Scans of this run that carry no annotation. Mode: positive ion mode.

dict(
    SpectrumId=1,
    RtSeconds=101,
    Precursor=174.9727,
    productMz=[174.9688, 158.9780, 158.9576, 158.1206, 157.9980, 156.9600, 147.0094, 146.0067, 141.9556, 141.1363, 141.0560, 138.9524, 137.9927, 137.0000, 136.9799, 131.9991, 128.9843, 128.0299, 125.0093, 118.9326, 116.0059, 107.9983, 106.9988, 100.0756, 99.9906, 97.9926, 97.9551],
    relInt=[18, 9, 20, 12, 9, 15, 9, 31, 8, 6, 11, 7, 7, 32, 7, 7, 10, 7, 15, 6, 100, 36, 69, 4, 10, 41, 8]
)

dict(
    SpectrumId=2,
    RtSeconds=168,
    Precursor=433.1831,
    productMz=[433.1846, 431.1646, 430.6739, 430.1718, 424.7015, 424.2061, 416.8588, 415.7014, 397.1292, 370.1987, 362.1602, 323.1476, 294.1251, 277.1517, 262.1581, 257.0784, 254.1160, 248.0913, 226.0670, 225.1104, 221.1187, 211.0540, 209.0780, 202.1035, 182.9869, 177.0799, 149.0933, 91.0527],
    relInt=[100, 21, 10, 34, 10, 11, 10, 9, 9, 9, 9, 9, 8, 9, 8, 9, 12, 8, 9, 8, 14, 10, 12, 10, 12, 13, 9, 9]
)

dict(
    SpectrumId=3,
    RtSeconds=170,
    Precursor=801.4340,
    productMz=[801.4360, 799.4259, 798.4318, 649.7963, 613.7804, 564.7756, 534.2515, 495.2524, 487.1448, 478.0940, 475.1978, 447.1645, 440.2261, 415.1739, 409.1573, 396.1954, 392.7065, 385.6514, 369.1864, 360.1012, 351.1860, 231.0905, 227.1048, 203.1063, 196.0798, 193.0260, 191.0705, 159.0860],
    relInt=[100, 63, 12, 10, 9, 9, 9, 9, 9, 10, 12, 10, 9, 13, 10, 10, 9, 9, 13, 12, 16, 10, 10, 11, 10, 10, 9, 9]
)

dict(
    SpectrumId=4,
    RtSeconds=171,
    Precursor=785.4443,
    productMz=[785.4429, 783.4168, 770.4167, 769.4337, 768.4288, 767.4352, 742.4561, 601.2242, 493.2765, 453.2505, 440.2465, 439.2454, 433.2454, 433.1828, 415.1772, 393.2174, 381.1069, 369.1886, 367.2056, 355.1838, 349.2012, 337.1614, 297.8553, 297.1300, 227.0911, 197.1217, 182.0428, 107.0858],
    relInt=[100, 2, 2, 3, 2, 6, 2, 2, 2, 2, 2, 4, 2, 2, 2, 2, 2, 8, 2, 2, 2, 2, 2, 6, 1, 2, 1, 2]
)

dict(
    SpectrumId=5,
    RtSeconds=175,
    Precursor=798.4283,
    productMz=[798.4230, 796.4681, 790.4249, 783.4044, 780.9427, 645.3441, 626.9569, 456.2376, 454.2245, 453.2189, 447.2250, 439.2222, 435.2078, 427.2196, 422.2236, 417.2020, 405.2216, 402.2103, 401.2082, 399.1797, 369.1880, 353.1949, 347.1852, 337.1567, 269.1063, 187.0722, 173.1006, 169.0992],
    relInt=[69, 62, 44, 59, 36, 59, 38, 36, 50, 58, 38, 36, 83, 43, 56, 44, 36, 52, 77, 42, 100, 42, 36, 38, 36, 36, 37, 40]
)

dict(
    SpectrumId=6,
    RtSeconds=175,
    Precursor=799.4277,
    productMz=[799.4271, 797.4143, 785.4524, 741.4250, 625.8303, 590.7749, 590.2984, 574.3051, 539.1893, 481.2779, 455.2411, 454.2330, 453.2188, 424.2007, 419.1939, 417.6997, 408.1952, 402.2065, 401.2041, 399.6937, 399.1858, 398.2082, 392.2065, 369.1850, 355.1701, 332.1681, 297.1277, 213.0680],
    relInt=[100, 13, 14, 8, 7, 8, 11, 14, 8, 8, 7, 7, 11, 7, 11, 10, 16, 7, 17, 12, 10, 8, 9, 15, 15, 8, 7, 12]
)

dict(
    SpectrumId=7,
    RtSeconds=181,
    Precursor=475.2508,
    productMz=[475.2514, 472.2403, 470.8185, 466.9999, 466.0241, 451.2215, 447.0414, 439.4070, 431.1478, 422.9893, 412.2218, 394.3843, 359.1649, 356.1869, 342.0671, 330.1648, 315.1387, 310.1759, 306.1630, 302.6938, 287.0821, 284.0589, 248.1166, 227.1229, 200.1131, 192.1418, 106.9766, 100.0740],
    relInt=[100, 4, 4, 4, 4, 4, 4, 3, 8, 3, 3, 4, 11, 3, 5, 4, 12, 3, 4, 4, 3, 3, 3, 7, 3, 3, 3, 3]
)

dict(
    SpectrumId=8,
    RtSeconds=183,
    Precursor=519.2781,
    productMz=[519.2768, 517.1645, 501.5164, 482.1838, 465.1824, 464.2170, 410.1624, 403.2055, 395.1753, 380.0196, 360.1718, 359.1593, 323.1455, 315.6735, 315.1417, 309.1374, 285.1637, 272.1539, 271.1562, 271.1210, 237.1303, 235.1087, 227.1219, 161.1050, 157.0504, 148.0473, 144.0402, 110.9718],
    relInt=[100, 9, 5, 6, 5, 6, 6, 7, 6, 5, 6, 10, 5, 6, 12, 5, 5, 10, 6, 5, 5, 5, 14, 5, 5, 5, 5, 5]
)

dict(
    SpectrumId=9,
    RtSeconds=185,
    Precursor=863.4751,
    productMz=[863.4725, 861.4575, 860.4339, 860.0844, 859.4160, 845.4596, 784.4364, 542.2717, 527.0483, 505.1725, 504.6776, 454.2500, 449.1816, 401.2065, 399.1779, 375.0699, 369.1867, 336.7617, 329.1389, 317.1998, 285.1304, 238.0970, 232.1096, 193.0804, 162.9368, 146.1020, 135.0809, 105.0708],
    relInt=[100, 13, 8, 8, 11, 12, 7, 9, 8, 8, 8, 8, 9, 12, 11, 8, 12, 8, 7, 9, 7, 8, 9, 8, 9, 8, 13, 8]
)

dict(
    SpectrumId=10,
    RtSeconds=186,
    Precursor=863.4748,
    productMz=[863.4753, 861.4908, 861.4449, 861.4033, 859.4342, 846.4889, 845.4471, 785.4619, 783.4053, 693.3899, 618.2556, 613.2822, 598.3022, 518.2870, 499.2719, 497.2690, 477.2673, 427.6718, 426.3105, 417.1841, 409.1451, 349.1718, 279.1165, 267.1221, 255.1078, 239.1393, 213.0652, 206.1126],
    relInt=[100, 12, 14, 9, 11, 13, 8, 10, 9, 7, 11, 8, 7, 9, 9, 11, 8, 8, 9, 9, 7, 10, 9, 10, 7, 8, 12, 8]
)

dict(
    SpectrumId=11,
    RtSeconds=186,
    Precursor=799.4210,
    productMz=[799.4209, 797.4164, 797.0789, 781.4816, 769.4512, 755.4355, 754.4211, 753.4236, 599.8221, 511.9647, 494.9453, 468.9391, 467.9438, 467.2407, 466.9413, 439.2447, 387.1558, 383.1612, 351.2104, 315.0919, 286.1312, 281.1309, 221.1149, 213.0645, 170.0191, 167.1042, 131.0882, 100.0722],
    relInt=[100, 25, 48, 27, 19, 28, 19, 20, 17, 19, 18, 39, 22, 18, 49, 17, 19, 18, 20, 21, 24, 16, 21, 26, 21, 21, 18, 23]
)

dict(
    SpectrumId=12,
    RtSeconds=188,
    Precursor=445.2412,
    productMz=[445.2405, 443.2311, 430.1943, 427.0958, 410.1836, 409.1999, 404.1640, 403.2018, 400.6624, 385.2081, 360.1650, 349.0712, 333.6570, 331.1785, 330.1583, 329.1552, 285.1244, 279.0797, 270.2138, 253.1031, 225.1071, 221.1186, 209.1064, 196.0600, 192.0068, 183.0993, 175.1515, 117.0623],
    relInt=[100, 14, 6, 6, 9, 11, 6, 6, 7, 6, 6, 6, 13, 7, 8, 10, 12, 6, 8, 10, 7, 7, 7, 7, 6, 10, 7, 7]
)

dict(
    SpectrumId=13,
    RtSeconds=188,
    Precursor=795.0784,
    productMz=[795.0748, 792.4077, 779.4016, 777.4004, 759.4041, 727.4014, 611.0354, 567.9839, 511.9632, 509.9568, 509.2619, 496.9337, 494.9376, 466.9524, 381.1937, 377.1938, 369.1722, 351.2265, 230.0975, 225.1100, 213.0708, 187.0502, 185.0765, 170.0251, 155.0719, 133.0988, 109.0614, 100.0741],
    relInt=[100, 33, 30, 21, 37, 21, 20, 30, 46, 24, 20, 26, 22, 25, 24, 21, 21, 22, 22, 24, 43, 21, 24, 23, 22, 23, 26, 30]
)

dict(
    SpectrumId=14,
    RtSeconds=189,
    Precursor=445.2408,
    productMz=[445.2375, 443.7321, 443.2297, 442.2199, 440.1965, 421.1931, 411.1684, 392.2021, 391.1907, 368.6872, 360.2066, 357.1158, 333.1628, 329.1553, 320.1737, 285.1260, 283.1577, 279.0782, 254.0776, 241.0822, 233.1182, 232.0368, 227.1363, 203.0636, 189.0453, 183.0930, 148.0426, 101.8721],
    relInt=[100, 6, 5, 4, 3, 3, 3, 4, 3, 3, 3, 3, 3, 10, 3, 7, 3, 3, 3, 3, 3, 3, 3, 3, 3, 4, 3, 4]
)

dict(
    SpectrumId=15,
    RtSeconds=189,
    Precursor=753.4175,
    productMz=[753.4201, 739.0967, 715.0652, 709.4136, 505.2591, 481.3268, 466.9317, 440.2496, 439.2472, 423.0128, 420.9930, 401.2079, 354.2068, 337.1618, 327.1884, 320.6725, 265.1071, 261.0986, 226.1190, 217.1125, 215.1387, 214.1385, 197.1317, 185.0928, 177.0691, 175.1436, 149.0931, 141.0534],
    relInt=[100, 6, 7, 7, 7, 8, 8, 8, 16, 6, 8, 7, 6, 12, 6, 6, 8, 8, 8, 8, 6, 7, 6, 6, 6, 6, 6, 6]
)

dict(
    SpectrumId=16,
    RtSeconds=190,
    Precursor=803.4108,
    productMz=[803.4100, 801.4373, 800.4321, 799.4175, 785.3920, 769.4519, 767.4154, 601.3802, 570.9742, 471.2119, 467.2261, 439.2403, 393.2237, 389.1505, 387.1524, 351.2202, 331.1823, 315.0962, 293.1796, 257.1403, 221.1161, 215.1044, 205.1171, 203.1075, 185.1307, 175.1058, 157.1018, 149.1310],
    relInt=[100, 16, 13, 10, 5, 5, 6, 5, 5, 4, 5, 7, 12, 7, 13, 5, 5, 6, 5, 6, 18, 4, 5, 5, 4, 6, 5, 5]
)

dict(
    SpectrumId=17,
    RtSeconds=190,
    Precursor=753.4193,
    productMz=[753.4160, 751.4431, 737.4604, 735.4122, 599.3515, 596.8182, 574.5658, 557.9141, 530.3021, 511.6769, 439.2464, 424.2244, 421.2199, 353.1102, 337.1662, 320.1061, 308.1587, 267.1172, 265.1019, 248.1828, 241.1207, 227.1753, 221.1227, 211.1087, 210.1179, 199.1433, 161.1339, 153.0906],
    relInt=[100, 6, 8, 5, 6, 5, 5, 5, 5, 5, 15, 7, 9, 5, 17, 5, 6, 7, 7, 6, 5, 5, 8, 5, 7, 5, 8, 5]
)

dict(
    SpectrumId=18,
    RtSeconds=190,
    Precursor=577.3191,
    productMz=[577.3206, 575.2733, 575.2119, 535.2360, 516.2251, 427.7335, 424.2238, 417.2103, 412.2063, 410.1796, 403.2018, 391.1859, 377.1466, 373.1834, 359.1601, 315.1423, 286.0790, 285.1624, 271.1504, 271.0292, 243.9617, 239.1362, 221.1057, 219.0997, 196.0573, 191.1089, 140.1449, 109.1013],
    relInt=[100, 8, 9, 8, 9, 9, 8, 18, 9, 8, 9, 8, 8, 12, 20, 8, 8, 10, 17, 9, 8, 8, 8, 8, 9, 8, 8, 9]
)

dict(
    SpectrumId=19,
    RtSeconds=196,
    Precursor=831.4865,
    productMz=[831.4855, 829.4806, 829.3505, 828.9775, 828.4872, 828.4418, 828.3795, 827.3853, 815.4972, 815.4425, 814.4837, 813.4697, 811.4633, 803.4173, 650.3874, 649.3935, 487.2752, 486.2890, 485.2829, 479.2561, 441.2116, 429.2260, 424.2270, 415.2310, 370.1907, 369.1883, 297.1304, 249.1399],
    relInt=[100, 2, 1, 3, 1, 1, 1, 1, 1, 1, 1, 2, 1, 1, 2, 3, 1, 2, 4, 1, 1, 1, 1, 1, 1, 3, 2, 1]
)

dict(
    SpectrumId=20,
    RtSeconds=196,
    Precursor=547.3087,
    productMz=[547.3066, 545.2779, 472.6864, 472.0418, 463.2745, 443.6806, 433.2047, 432.2457, 431.2249, 424.2378, 410.1932, 387.1953, 373.1827, 343.1755, 329.1527, 287.1349, 285.1685, 277.1082, 245.1127, 242.1061, 242.0844, 241.0203, 227.1224, 212.0871, 187.1454, 169.1015, 124.1279, 111.0474],
    relInt=[100, 4, 4, 5, 4, 4, 4, 5, 6, 4, 5, 20, 8, 12, 14, 5, 7, 4, 5, 5, 5, 4, 9, 4, 5, 4, 4, 4]
)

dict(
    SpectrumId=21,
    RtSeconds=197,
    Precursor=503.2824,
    productMz=[503.2823, 501.2196, 488.0823, 424.2311, 420.1683, 399.1579, 390.3083, 388.2061, 387.1974, 360.1272, 358.0528, 343.1725, 333.1772, 330.8743, 330.1578, 329.6698, 329.1555, 305.2828, 285.1339, 258.0554, 246.0926, 241.1378, 227.1302, 189.1657, 181.0131, 179.0689, 165.1187, 157.0528],
    relInt=[100, 5, 6, 5, 5, 4, 5, 7, 14, 5, 5, 8, 5, 5, 8, 5, 8, 5, 8, 5, 5, 6, 5, 4, 4, 5, 4, 4]
)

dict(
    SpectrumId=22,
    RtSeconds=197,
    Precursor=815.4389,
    productMz=[815.4320, 813.4738, 812.4910, 811.4759, 801.3371, 769.4014, 490.0783, 488.0779, 434.0509, 432.0530, 424.2259, 418.1958, 417.2018, 417.0185, 416.2406, 415.7260, 415.2138, 415.0266, 396.6965, 389.0289, 387.1947, 387.0349, 375.1452, 357.1407, 330.0928, 287.0518, 227.0282, 153.0486],
    relInt=[100, 16, 10, 10, 12, 13, 20, 15, 15, 21, 14, 13, 13, 17, 11, 22, 20, 18, 14, 11, 14, 18, 13, 11, 31, 24, 10, 10]
)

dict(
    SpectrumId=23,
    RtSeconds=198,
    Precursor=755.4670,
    productMz=[753.4176, 737.4556, 735.3871, 719.4497, 683.4420, 637.3618, 499.3330, 484.3545, 439.2416, 421.2707, 340.1874, 339.1742, 337.1595, 287.1619, 267.1171, 265.1025, 263.1641, 245.1456, 201.0932, 199.1082, 169.0989, 159.0797, 157.0993, 149.1319, 143.0851, 135.0808, 127.0744, 123.0754],
    relInt=[100, 30, 20, 45, 27, 20, 24, 18, 24, 19, 29, 39, 67, 20, 29, 21, 39, 36, 23, 29, 28, 23, 39, 24, 26, 27, 24, 24]
)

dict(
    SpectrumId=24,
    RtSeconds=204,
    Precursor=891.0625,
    productMz=[891.0614, 889.0558, 888.0622, 887.0699, 879.0544, 854.0878, 718.3856, 682.2565, 592.9684, 591.9692, 590.9758, 589.9706, 588.9777, 587.9727, 569.9869, 532.1008, 518.9243, 496.9504, 471.2447, 466.9322, 464.9490, 340.0793, 331.1000, 324.0816, 287.0476, 231.0247, 207.0560, 159.0806],
    relInt=[71, 15, 21, 33, 14, 15, 15, 15, 36, 76, 33, 100, 27, 85, 17, 17, 19, 15, 21, 29, 23, 15, 15, 39, 14, 14, 16, 23]
)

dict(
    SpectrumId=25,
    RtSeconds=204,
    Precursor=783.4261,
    productMz=[783.4244, 771.2394, 754.3803, 737.4234, 736.4066, 731.3156, 720.4248, 706.4118, 685.3845, 567.5794, 484.9423, 452.2675, 415.2186, 405.2228, 367.1692, 301.0451, 283.1312, 275.0978, 233.0933, 227.1335, 211.1436, 201.0926, 195.1028, 193.1478, 135.1180, 131.0883, 100.0742, 97.0962],
    relInt=[100, 10, 10, 16, 14, 11, 14, 11, 10, 12, 12, 10, 11, 14, 13, 19, 11, 12, 11, 10, 11, 11, 11, 10, 11, 10, 11, 10]
)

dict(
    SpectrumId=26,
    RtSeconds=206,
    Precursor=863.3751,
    productMz=[863.3748, 861.3747, 859.5298, 851.0788, 849.0684, 819.3801, 781.4499, 709.3120, 694.0325, 678.9945, 634.0875, 509.9688, 492.9475, 466.9401, 464.9396, 448.1144, 447.1158, 445.1234, 440.2424, 439.2461, 375.0662, 373.0587, 287.0693, 284.0875, 257.9754, 223.1091, 156.0460, 100.0728],
    relInt=[46, 100, 20, 16, 22, 13, 16, 19, 16, 16, 12, 16, 12, 18, 49, 16, 19, 17, 18, 98, 16, 18, 13, 18, 12, 12, 37, 15]
)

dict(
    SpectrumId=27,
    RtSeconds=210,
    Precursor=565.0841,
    productMz=[563.3187, 562.3209, 561.3156, 496.9275, 495.9468, 494.9424, 492.9371, 468.9290, 466.9416, 464.9402, 438.9433, 344.1786, 300.1823, 257.9559, 255.9583, 251.9822, 249.9821, 241.9635, 239.9640, 223.9827, 221.9872, 215.9619, 211.9669, 200.9356, 199.9398, 198.9358, 197.9892, 184.9579],
    relInt=[54, 76, 34, 15, 17, 21, 24, 17, 85, 32, 16, 18, 20, 32, 25, 18, 24, 23, 30, 18, 16, 30, 36, 38, 17, 100, 29, 23]
)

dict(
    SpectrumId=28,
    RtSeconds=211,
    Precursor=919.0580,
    productMz=[917.0367, 789.9713, 594.9701, 592.9532, 591.9540, 590.9622, 589.9543, 588.9619, 587.9579, 561.9390, 488.9088, 355.0673, 354.0599, 353.0673, 352.0656, 335.0424, 324.0735, 318.0777, 241.0365, 212.0259, 211.0242, 210.0097, 207.0513, 185.0132],
    relInt=[28, 4, 3, 8, 50, 20, 100, 25, 55, 4, 4, 4, 16, 25, 90, 4, 6, 4, 14, 4, 5, 3, 4, 3]
)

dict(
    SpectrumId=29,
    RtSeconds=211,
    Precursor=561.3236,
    productMz=[559.2827, 474.5110, 469.0122, 467.9995, 467.0058, 450.7034, 449.0317, 445.2241, 388.1917, 387.1866, 366.8114, 351.1553, 343.1597, 330.1629, 285.1219, 255.1429, 253.1107, 241.1323, 239.1698, 236.9927, 221.9828, 198.9332, 183.0890, 169.0377, 167.1694, 156.1256, 148.0485, 115.0354],
    relInt=[57, 42, 47, 47, 40, 44, 56, 90, 72, 87, 39, 42, 52, 73, 68, 48, 44, 100, 42, 38, 64, 42, 47, 49, 42, 38, 42, 47]
)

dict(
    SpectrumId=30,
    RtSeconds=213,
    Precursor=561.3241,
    productMz=[525.4492, 523.4118, 519.9388, 496.9713, 467.4937, 464.9186, 450.9811, 449.0344, 448.5288, 402.2264, 374.1734, 356.1586, 329.1461, 320.1469, 313.1804, 311.1374, 287.0403, 282.1225, 260.9626, 260.1595, 241.1324, 239.9589, 230.9492, 216.1263, 198.9411, 193.1145, 183.0919, 56.9428],
    relInt=[61, 62, 59, 74, 70, 85, 61, 60, 62, 63, 65, 56, 59, 57, 56, 71, 73, 66, 56, 60, 100, 60, 71, 60, 72, 60, 57, 55]
)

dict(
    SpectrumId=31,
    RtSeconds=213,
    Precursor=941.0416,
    productMz=[939.3764, 939.0075, 938.0154, 936.9893, 861.4632, 860.4509, 859.4605, 814.4124, 707.4336, 676.3852, 607.1879, 569.9693, 472.2363, 471.2325, 471.2203, 466.9293, 453.2134, 411.2310, 376.0454, 375.0487, 374.0458, 340.0580, 325.0801, 293.0524, 246.0085, 232.9967, 189.9810, 131.0047],
    relInt=[33, 18, 12, 22, 10, 22, 27, 10, 11, 9, 12, 14, 12, 10, 11, 12, 10, 10, 11, 13, 100, 42, 9, 10, 16, 15, 12, 12]
)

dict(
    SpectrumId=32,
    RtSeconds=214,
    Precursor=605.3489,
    productMz=[605.3431, 603.3105, 597.1483, 565.9858, 511.9575, 509.0240, 489.2563, 466.9254, 464.9392, 450.5359, 450.0311, 449.5406, 449.0348, 448.5422, 448.0348, 440.0324, 431.2184, 387.2001, 373.1795, 330.0923, 329.1519, 315.1090, 299.1874, 287.0480, 255.1481, 241.1387, 197.1104, 175.0762],
    relInt=[100, 4, 3, 4, 3, 3, 5, 6, 6, 7, 6, 12, 15, 10, 11, 4, 10, 5, 5, 6, 6, 3, 8, 9, 5, 4, 5, 3]
)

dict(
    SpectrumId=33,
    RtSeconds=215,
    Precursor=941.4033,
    productMz=[941.3967, 939.3999, 939.0324, 937.3508, 860.4764, 859.4739, 842.4880, 827.4515, 827.4294, 815.4208, 718.3665, 702.4006, 471.2294, 449.1370, 415.1561, 383.1970, 375.0508, 374.0521, 367.1759, 342.0586, 340.0612, 339.1678, 339.0087, 293.0623, 270.9809, 246.0164, 231.9973, 189.9868],
    relInt=[93, 67, 15, 14, 36, 57, 20, 20, 23, 21, 17, 14, 16, 14, 18, 22, 24, 100, 15, 14, 52, 24, 18, 24, 16, 48, 26, 20]
)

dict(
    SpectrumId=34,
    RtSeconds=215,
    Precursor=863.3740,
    productMz=[863.3706, 861.5009, 861.3711, 860.5143, 843.4187, 835.1906, 783.4670, 782.4522, 781.4513, 728.4369, 685.3925, 511.2710, 493.3175, 449.2404, 448.1204, 447.1158, 446.0977, 445.1178, 440.2507, 439.2424, 429.1087, 373.0907, 330.0860, 324.0381, 301.0788, 288.0647, 287.0421, 185.1358],
    relInt=[100, 8, 92, 12, 11, 6, 17, 25, 35, 9, 12, 7, 6, 6, 7, 12, 7, 10, 10, 24, 7, 6, 7, 6, 7, 6, 6, 7]
)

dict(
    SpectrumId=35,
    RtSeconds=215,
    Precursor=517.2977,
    productMz=[517.2966, 515.3082, 514.2383, 498.4854, 486.9724, 473.7683, 466.9310, 455.1746, 454.1772, 450.2664, 440.1833, 424.4420, 405.0746, 402.3404, 401.2170, 357.2271, 328.1678, 299.0963, 285.1310, 280.1577, 255.1519, 255.1252, 239.9675, 237.1293, 210.9724, 175.1539, 133.0435, 82.9150],
    relInt=[100, 10, 9, 8, 8, 7, 9, 7, 7, 9, 8, 7, 7, 7, 13, 8, 7, 7, 7, 8, 12, 7, 8, 7, 7, 7, 7, 7]
)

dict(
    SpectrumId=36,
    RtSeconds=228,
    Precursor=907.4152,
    productMz=[907.4167, 905.4374, 905.0414, 827.4892, 785.7046, 768.6983, 734.1218, 725.3275, 640.0963, 624.2333, 591.0171, 520.1714, 499.0908, 485.2868, 474.9091, 437.1924, 434.1500, 417.2323, 380.1598, 344.1764, 340.0276, 310.2306, 205.1165, 199.0169, 183.1079, 177.0930, 168.0679, 114.0925],
    relInt=[100, 12, 16, 23, 11, 14, 10, 13, 12, 11, 13, 11, 11, 18, 10, 17, 11, 12, 11, 11, 15, 11, 11, 12, 10, 12, 11, 11]
)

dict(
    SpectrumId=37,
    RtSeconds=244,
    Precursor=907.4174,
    productMz=[907.4175, 905.9048, 905.4041, 904.9273, 904.4356, 829.4905, 828.4951, 827.4897, 814.4742, 813.4778, 800.4517, 799.4633, 796.4683, 795.4637, 783.4619, 782.4539, 781.4431, 777.4688, 686.4012, 685.3862, 642.3862, 495.2886, 440.2598, 439.2448, 412.2432, 411.2322, 342.0890, 339.1735],
    relInt=[100, 5, 5, 5, 2, 7, 26, 46, 3, 3, 3, 5, 8, 7, 4, 4, 6, 3, 3, 7, 2, 3, 3, 8, 2, 9, 2, 5]
)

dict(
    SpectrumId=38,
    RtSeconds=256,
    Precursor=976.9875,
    productMz=[976.9886, 974.9872, 972.9930, 690.9388, 688.9319, 647.9005, 591.8660, 574.8376, 572.8453, 548.8440, 547.8599, 546.8443, 544.8618, 542.8594, 405.0076, 332.0801, 331.0937, 330.0932, 289.0459, 288.0500, 287.0502, 286.1027, 228.0722, 202.0503, 188.0807, 156.0476, 100.0764, 55.9426],
    relInt=[95, 100, 21, 18, 12, 12, 17, 12, 12, 15, 11, 11, 40, 14, 19, 15, 17, 70, 11, 19, 50, 13, 11, 27, 12, 14, 19, 12]
)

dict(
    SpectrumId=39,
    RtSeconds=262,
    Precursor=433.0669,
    productMz=[433.0701, 431.2152, 424.0615, 422.9935, 421.9945, 420.9945, 393.0601, 343.0977, 342.0935, 324.0799, 290.0535, 289.0445, 288.0540, 287.0525, 241.0147, 239.0197, 228.0682, 212.0099, 210.0616, 202.0548, 197.0760, 156.0493, 154.9911, 153.0479, 142.0350, 140.0515, 115.0310, 112.0793],
    relInt=[100, 5, 11, 16, 11, 14, 6, 9, 36, 5, 5, 7, 9, 44, 6, 5, 7, 6, 6, 10, 8, 10, 8, 5, 5, 5, 5, 6]
)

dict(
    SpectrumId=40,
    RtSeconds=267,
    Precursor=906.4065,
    productMz=[877.3871, 876.3961, 875.3881, 862.3990, 861.3829, 843.3565, 828.4881, 827.4845, 823.2879, 795.4678, 565.9732, 522.0369, 493.1533, 492.1568, 491.1553, 440.2516, 439.2418, 412.2323, 411.2339, 389.0073, 387.0089, 379.2000, 344.1002, 343.0887, 342.0924, 340.4021, 287.0488, 197.0730],
    relInt=[23, 19, 38, 18, 20, 19, 36, 29, 17, 32, 16, 17, 74, 34, 68, 18, 71, 20, 55, 22, 51, 23, 21, 28, 100, 21, 24, 35]
)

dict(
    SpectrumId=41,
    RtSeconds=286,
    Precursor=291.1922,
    productMz=[291.1915, 289.1797, 289.1383, 279.1864, 276.2025, 275.1930, 256.9251, 247.0836, 221.9234, 219.1686, 216.0155, 214.0280, 197.1206, 197.0173, 195.1416, 194.1337, 192.1201, 190.1279, 175.1279, 173.1293, 159.1207, 158.9801, 152.0360, 148.9547, 139.1125, 127.1127, 107.0859, 68.9692],
    relInt=[100, 3, 2, 3, 4, 6, 3, 2, 2, 3, 2, 4, 2, 3, 2, 2, 2, 2, 3, 2, 2, 3, 3, 3, 2, 2, 3, 2]
)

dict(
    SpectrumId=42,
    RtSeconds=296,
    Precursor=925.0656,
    productMz=[923.5175, 923.0795, 923.0159, 922.0142, 921.6968, 900.1807, 861.8369, 853.9961, 812.2690, 806.9908, 737.1663, 703.9904, 677.9808, 652.9503, 647.6920, 640.8316, 569.9617, 548.9571, 499.2020, 469.9299, 453.9659, 284.1030, 275.1603, 229.9255, 225.1191, 166.0639, 147.0732, 145.0167],
    relInt=[7, 16, 29, 100, 11, 7, 7, 7, 10, 8, 7, 6, 8, 7, 6, 7, 7, 7, 7, 8, 8, 10, 7, 6, 6, 7, 8, 7]
)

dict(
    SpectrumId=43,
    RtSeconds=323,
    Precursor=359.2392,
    productMz=[359.2410, 342.8637, 339.1883, 332.1760, 328.1365, 326.9910, 323.1799, 321.0331, 310.9501, 304.7204, 298.9115, 297.9488, 296.8573, 295.0289, 287.1172, 278.0107, 263.8658, 262.0455, 248.0797, 229.1328, 223.1618, 204.8946, 193.8983, 173.0719, 158.9628, 158.1057, 106.9604, 100.0723],
    relInt=[100, 9, 9, 10, 9, 8, 11, 9, 9, 9, 9, 9, 9, 11, 8, 9, 9, 9, 9, 8, 9, 9, 8, 11, 9, 9, 9, 9]
)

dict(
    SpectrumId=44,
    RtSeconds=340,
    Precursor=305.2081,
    productMz=[305.2089, 303.1483, 295.1825, 294.0074, 288.2378, 270.9148, 266.9979, 246.2678, 223.1140, 165.0934, 153.9316, 125.9910, 96.0868],
    relInt=[100, 5, 7, 6, 6, 7, 5, 5, 5, 7, 9, 6, 5]
)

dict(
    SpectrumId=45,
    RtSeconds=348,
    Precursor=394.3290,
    productMz=[394.3286, 392.3091, 382.1619, 375.1239, 365.1340, 357.2023, 356.2022, 355.2227, 354.8477, 348.1980, 337.2513, 335.3570, 329.8687, 323.6590, 320.2057, 317.2088, 302.1993, 301.2451, 295.2130, 289.8820, 286.3113, 278.0899, 275.1471, 268.8155, 221.0317, 217.0815, 194.9136, 182.0188],
    relInt=[100, 2, 1, 1, 1, 1, 1, 1, 1, 1, 1, 1, 1, 1, 1, 10, 1, 1, 1, 1, 1, 1, 1, 1, 1, 1, 1, 1]
)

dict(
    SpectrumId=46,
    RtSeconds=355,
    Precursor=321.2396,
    productMz=[321.2403, 319.2267, 318.2121, 317.2211, 308.9034, 304.2337, 303.2258, 297.1106, 295.1925, 287.1100, 277.1713, 267.1538, 266.1422, 253.8746, 242.2766, 237.0571, 229.1234, 211.0682, 207.0986, 193.0812, 185.0143, 179.0717, 164.1535, 151.1464, 149.1344, 147.0370, 145.1019, 135.0531],
    relInt=[100, 11, 3, 3, 3, 5, 7, 3, 3, 3, 3, 4, 3, 3, 4, 4, 3, 3, 6, 4, 3, 3, 3, 3, 3, 4, 4, 3]
)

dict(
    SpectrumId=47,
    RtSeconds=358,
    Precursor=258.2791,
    productMz=[258.2795, 256.3004, 256.2592, 254.9547, 240.2708, 236.9459, 234.9602, 224.2009, 224.1413, 223.8047, 219.0896, 218.9335, 215.0575, 207.1775, 207.0285, 205.9389, 199.1073, 198.9164, 193.1896, 186.1373, 178.9923, 174.8966, 164.9658, 152.8670, 141.1673, 137.9649, 132.8215, 111.1128],
    relInt=[100, 37, 21, 8, 8, 7, 7, 8, 10, 7, 8, 7, 7, 7, 8, 6, 8, 8, 7, 8, 11, 7, 7, 7, 8, 7, 7, 9]
)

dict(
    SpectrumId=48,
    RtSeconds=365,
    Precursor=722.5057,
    productMz=[714.3367, 691.7401, 678.1813, 664.4078, 639.7289, 617.8104, 599.5737, 584.7679, 580.1998, 570.7367, 539.3191, 533.1248, 494.8316, 471.6532, 433.1513, 400.8660, 387.0088, 366.9659, 327.9198, 325.1791, 301.1416, 294.9670, 292.2387, 265.1505, 240.9155, 238.1156, 147.0805, 138.0768],
    relInt=[71, 58, 73, 66, 81, 65, 61, 71, 61, 63, 69, 89, 63, 69, 58, 100, 58, 58, 61, 66, 68, 58, 89, 68, 77, 63, 71, 60]
)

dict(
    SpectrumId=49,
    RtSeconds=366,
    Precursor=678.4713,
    productMz=[678.4778, 644.7119, 636.8021, 628.9860, 612.1143, 601.7781, 583.9400, 578.3790, 529.3216, 522.8484, 511.2987, 506.8126, 502.7568, 500.1985, 494.9198, 466.9489, 466.9188, 367.2135, 345.1888, 344.9965, 341.2030, 323.6697, 287.1673, 190.0345, 151.1096, 145.0838, 111.0475, 107.0858],
    relInt=[100, 53, 43, 44, 51, 60, 61, 55, 51, 51, 63, 45, 52, 46, 56, 45, 44, 67, 57, 45, 40, 40, 43, 49, 59, 46, 69, 43]
)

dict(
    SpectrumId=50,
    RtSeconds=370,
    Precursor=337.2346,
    productMz=[337.2323, 335.2197, 335.1234, 319.2190, 317.1638, 306.9404, 296.2572, 293.6965, 293.2335, 289.2790, 286.8502, 282.6889, 275.1172, 268.8969, 261.2239, 258.2767, 240.1066, 236.1323, 235.1300, 235.0753, 224.1376, 223.1315, 184.0219, 175.1067, 149.0904, 148.0886, 128.0500, 121.0603],
    relInt=[75, 14, 28, 25, 8, 10, 10, 10, 8, 9, 9, 8, 8, 9, 8, 8, 8, 22, 100, 9, 8, 12, 8, 9, 32, 8, 9, 8]
)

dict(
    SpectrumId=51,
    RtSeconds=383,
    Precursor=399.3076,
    productMz=[399.3073, 397.2927, 397.1528, 384.2768, 379.2059, 371.2080, 353.1984, 347.0404, 342.2224, 335.1896, 320.2288, 319.2276, 313.1718, 284.0796, 280.9784, 272.1571, 271.1516, 270.0996, 263.1385, 256.0517, 237.2166, 230.0781, 227.1304, 211.0626, 187.1483, 181.0535, 174.8410, 164.1230],
    relInt=[100, 10, 4, 4, 4, 5, 4, 4, 4, 7, 15, 13, 3, 4, 4, 4, 16, 4, 4, 3, 3, 4, 4, 3, 3, 3, 4, 3]
)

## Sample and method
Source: Cyanobacteria
MS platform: maXis
Preparation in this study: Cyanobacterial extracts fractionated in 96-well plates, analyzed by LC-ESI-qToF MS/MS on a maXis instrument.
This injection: method: LC-ESI-qToF MS/MS, maXis
Dataset: Cyanobacteria
Repository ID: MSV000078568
